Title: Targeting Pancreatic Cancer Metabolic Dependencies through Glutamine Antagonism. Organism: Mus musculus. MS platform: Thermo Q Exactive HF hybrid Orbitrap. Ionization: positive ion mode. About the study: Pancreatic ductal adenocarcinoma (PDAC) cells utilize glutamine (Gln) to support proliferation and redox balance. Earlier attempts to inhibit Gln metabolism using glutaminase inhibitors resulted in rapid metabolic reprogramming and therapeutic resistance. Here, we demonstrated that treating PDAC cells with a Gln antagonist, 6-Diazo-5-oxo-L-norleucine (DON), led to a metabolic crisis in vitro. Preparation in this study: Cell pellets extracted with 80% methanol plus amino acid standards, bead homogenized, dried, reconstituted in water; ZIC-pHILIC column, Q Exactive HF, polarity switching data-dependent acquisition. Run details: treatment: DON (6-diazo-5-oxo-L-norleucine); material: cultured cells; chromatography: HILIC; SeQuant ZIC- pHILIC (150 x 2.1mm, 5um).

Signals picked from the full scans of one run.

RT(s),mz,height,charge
1474,78.0170,7.2e4,-
1474,139.1228,5.9e4,-
1476,78.0063,8.8e4,-
1476,487.5394,4.9e4,-
1476,129.2723,3.8e4,-
1477,77.9954,1.3e5,-
1477,77.9819,4.0e4,-
1479,362.0217,9.7e4,-
1479,78.0291,7.7e4,-
1479,164.9299,7.0e4,-
1479,105.9539,7.0e4,-
1479,78.0055,6.6e4,-
1480,121.8631,2.1e5,-
1480,78.0180,2.0e5,-
1480,487.5440,1.5e5,-
1480,78.0146,8.3e4,-
1480,77.9916,7.4e4,-
1480,121.9294,7.2e4,-
1480,78.0105,7.0e4,-
1480,121.8561,6.9e4,-
1480,140.9712,5.1e4,-
1480,226.9040,4.6e4,-
1480,168.9704,4.5e4,-
1480,111.0555,4.2e4,-
1480,77.9792,3.7e4,-
1480,77.9717,3.5e4,-
1482,78.0070,2.4e5,-
1482,129.2725,1.2e5,-
1482,413.8718,8.4e4,-
1482,129.2996,8.4e4,-
1482,78.0121,8.0e4,-
1482,130.9665,7.4e4,-
1482,121.8593,7.2e4,-
1482,121.8793,7.2e4,-
1482,625.7999,5.6e4,-
1482,77.9921,4.9e4,-
1482,78.0031,4.4e4,-
1482,115.1230,3.8e4,-
1482,286.9274,3.4e4,-
1484,234.9818,1.8e5,-
1484,77.9954,1.8e5,-
1484,694.8446,1.5e5,-
1484,234.8510,1.5e5,-
1484,78.0299,1.4e5,-
1484,990.7563,1.2e5,-
1484,274.8261,1.1e5,-
1484,317.9959,1.0e5,-
1484,78.0062,1.0e5,-
1484,727.8191,9.8e4,-
1484,84.9640,9.2e4,-
1484,121.8951,8.2e4,-
1484,128.6085,8.2e4,-
1484,290.8835,8.1e4,-
1484,637.7940,7.6e4,-
1484,168.9056,6.6e4,-
1484,762.7645,5.9e4,-
1484,340.7660,5.9e4,-
1484,121.8806,4.4e4,-
1484,751.7723,4.3e4,-
1484,121.7978,4.2e4,-
1484,275.0743,4.1e4,-
1486,128.9000,2.5e5,-
1486,804.7551,2.1e5,-
1486,128.6072,1.8e5,-
1486,550.8358,1.8e5,2
1486,634.8183,1.6e5,-
1486,685.8277,1.5e5,-
1486,487.5547,1.5e5,-
1486,398.8834,1.4e5,-
1486,601.8451,1.4e5,-
1486,665.8185,1.4e5,-
1486,696.8189,1.4e5,-
1486,77.9850,1.4e5,-
1486,583.8094,1.3e5,-
1486,875.7737,1.3e5,-
1486,128.9830,1.1e5,-
1486,128.9728,1.1e5,-
1486,121.8976,1.1e5,-
1486,687.8005,1.0e5,-
1486,78.0131,9.8e4,-
1486,121.8416,9.6e4,-
1486,811.8011,9.2e4,-
1486,689.7723,8.2e4,-
1486,78.0240,7.9e4,-
1486,128.8962,7.7e4,-
1486,758.8187,6.7e4,-
1486,128.9998,5.7e4,-
1486,128.9146,5.1e4,-
1486,93.7341,5.1e4,-
1486,128.8472,4.8e4,-
1486,129.0592,4.7e4,-
1486,467.3425,4.5e4,-
1486,357.9072,4.3e4,-
1486,128.9058,4.2e4,-
1486,273.8331,4.2e4,-
1486,235.7708,3.8e4,-
1486,467.3559,3.7e4,-
1488,539.8446,2.4e5,-
1488,884.7913,2.4e5,-
1488,78.0088,2.3e5,-
